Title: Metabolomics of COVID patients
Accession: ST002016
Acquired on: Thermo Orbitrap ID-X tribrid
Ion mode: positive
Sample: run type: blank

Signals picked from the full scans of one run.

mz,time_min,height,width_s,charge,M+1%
298.2458,10.86,1.7e6,7,-,-
295.2268,10.86,1.4e6,5,-,-
340.3209,10.86,1.3e6,6,-,-
425.2870,10.86,9.5e5,4,1,32
169.1223,10.86,3.8e5,4,-,-
207.2107,10.86,3.0e5,5,-,-
250.2610,10.86,3.0e5,2,-,-
283.2453,10.87,3.2e6,32,-,-
474.3145,10.87,8.1e5,40,-,-
343.2933,10.87,6.1e5,2,-,-
426.3089,10.87,5.4e5,2,-,-
432.3866,10.87,4.8e5,27,-,-
354.3270,10.87,4.6e5,4,-,-
367.1724,10.87,3.7e5,3,-,-
306.2486,10.87,3.0e6,27,-,-
338.2747,10.87,9.8e5,5,-,-
323.2379,10.87,9.7e5,7,-,-
327.2946,10.87,8.9e5,7,-,-
421.3108,10.87,8.3e5,2,-,-
441.2343,10.87,6.9e5,3,-,-
91.0388,10.87,5.7e5,6,-,-
441.2614,10.87,3.9e5,4,-,-
354.2538,10.87,3.6e5,5,-,-
97.0051,10.87,3.3e5,5,-,-
278.1865,10.88,1.2e6,3,-,-
295.2632,10.88,9.1e5,10,-,-
298.3469,10.88,7.3e5,24,-,-
88.9529,10.88,5.5e5,10,-,-
214.0897,10.88,4.3e5,5,-,-
429.2999,10.88,3.6e5,3,-,-
419.3140,10.88,2.6e5,2,-,-
242.2478,10.89,6.6e5,5,-,-
494.3838,10.89,4.8e5,5,-,-
326.2592,10.89,4.6e5,8,-,-
283.2268,10.89,4.5e5,7,-,-
399.2900,10.89,4.3e5,4,-,-
195.0995,10.89,4.2e5,4,-,-
193.1952,10.89,2.5e5,2,-,-
130.1591,10.89,1.3e6,38,-,-
293.2452,10.89,8.7e5,4,-,-
298.2643,10.89,8.3e5,13,-,-
357.3091,10.89,8.0e5,11,-,-
325.3033,10.89,7.1e5,3,-,-
461.3601,10.89,5.5e5,3,-,-
75.0263,10.90,3.3e6,11,-,-
417.2996,10.90,6.9e5,5,-,-
443.2497,10.90,6.0e5,13,-,-
299.1528,10.90,5.6e5,3,-,-
323.1467,10.90,3.7e5,3,-,-
423.3261,10.90,3.0e5,2,-,-
457.2924,10.91,2.3e6,7,1,34
324.2592,10.91,9.0e5,22,-,-
561.3971,10.91,6.2e5,4,-,-
293.1747,10.91,5.8e5,6,-,-
125.0962,10.91,4.8e5,17,-,-
437.3055,10.91,3.8e5,4,-,-
473.3448,10.91,3.1e6,4,1,29
158.0964,10.91,1.2e6,33,-,-
455.2767,10.91,9.0e5,7,-,-
468.3893,10.91,5.1e5,4,-,-
495.3890,10.91,4.5e5,2,-,-
286.2740,10.91,4.2e5,2,-,-
121.1013,10.91,4.1e5,25,-,-
121.9873,10.91,3.5e5,3,-,-
308.2641,10.91,3.3e5,2,-,-
181.1587,10.91,3.2e5,7,-,-
356.3522,10.92,1.3e6,5,-,-
517.3710,10.92,1.2e6,4,-,-
363.3104,10.92,1.2e6,3,-,-
424.3632,10.92,7.8e5,3,-,-
357.3086,10.92,6.7e5,3,-,-
333.3000,10.92,5.8e5,6,-,-
451.3625,10.92,5.5e5,3,-,-
300.2436,10.92,4.9e5,6,-,-
512.4159,10.92,3.2e5,2,-,-
243.1743,10.92,3.0e5,3,-,-
343.1726,10.92,2.8e5,4,-,-
87.0807,10.93,3.5e6,21,-,-
295.2268,10.93,1.1e6,6,-,-
407.3366,10.93,9.7e5,4,-,-
345.3181,10.93,7.1e5,15,-,-
343.2930,10.93,6.7e5,4,-,-
399.3580,10.93,5.9e5,4,-,-
380.3370,10.93,5.2e5,4,-,-
333.2402,10.93,5.2e5,17,-,-
139.0754,10.93,3.7e5,9,-,-
335.2403,10.93,3.5e5,9,-,-
351.2379,10.93,2.8e5,2,-,-
275.2582,10.93,2.3e6,3,1,12
338.3418,10.93,2.3e6,4,1,28
319.2843,10.93,1.8e6,4,-,-
235.2056,10.93,1.7e6,5,-,-
227.0945,10.93,5.0e5,3,-,-
358.3028,10.93,4.0e5,26,-,-
329.3044,10.93,3.9e5,3,-,-
378.3342,10.94,1.0e6,4,-,-
231.1591,10.94,7.9e5,8,-,-
283.2544,10.94,7.9e5,4,-,-
357.2034,10.94,4.9e5,5,-,-
377.3262,10.94,4.8e5,5,-,-
